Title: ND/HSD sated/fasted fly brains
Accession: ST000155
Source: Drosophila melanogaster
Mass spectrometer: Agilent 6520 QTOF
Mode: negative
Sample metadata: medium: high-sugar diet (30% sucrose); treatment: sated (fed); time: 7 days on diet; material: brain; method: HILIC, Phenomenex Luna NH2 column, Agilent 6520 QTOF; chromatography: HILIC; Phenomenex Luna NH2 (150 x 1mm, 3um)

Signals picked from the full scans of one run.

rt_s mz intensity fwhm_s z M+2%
1262 562.957 1.4e3 10 - -
1262 291.085 7.5e2 17 - -
1262 253.017 6.9e2 17 - -
1262 676.957 6.5e2 11 - -
1262 94.983 6.3e2 7 - -
1263 562.962 1.7e3 9 - -
1263 384.998 1.5e3 11 - -
1263 138.939 1.5e3 59 - -
1263 176.976 8.2e2 9 - -
1263 186.986 7.1e2 12 - -
1263 640.945 6.5e2 10 - -
1264 598.981 1.2e3 13 - -
1264 640.934 8.0e2 6 - -
1264 415.869 7.9e2 23 - -
1265 122.968 6.8e2 29 - -
1267 399.858 8.1e2 13 - -
1269 533.818 8.9e2 8 - -
1270 176.981 9.5e2 19 - -
1270 138.941 9.4e2 9 - -
1271 196.908 1.2e3 19 - -
1271 408.878 6.6e2 29 - -
1272 358.882 1.0e3 28 - -
1272 366.891 6.5e2 7 - -
1273 490.801 9.7e2 45 - -
1273 638.780 7.1e2 15 - -
1274 594.773 1.1e3 47 - -
1274 260.919 1.0e3 106 - -
1274 353.857 7.5e2 30 - -
1275 374.853 8.4e2 15 - -
1276 176.930 1.4e3 39 - -
1276 536.806 1.2e3 49 - -
1276 311.899 1.1e3 6 - -
1276 233.044 9.3e2 22 - -
1276 212.915 9.0e2 23 - -
1276 94.981 8.1e2 42 - -
1277 143.108 1.0e3 12 - -
1277 350.854 1.0e3 13 - -
1277 358.877 7.7e2 12 - -
1277 416.958 7.5e2 14 - -
1278 552.823 1.1e3 14 - -
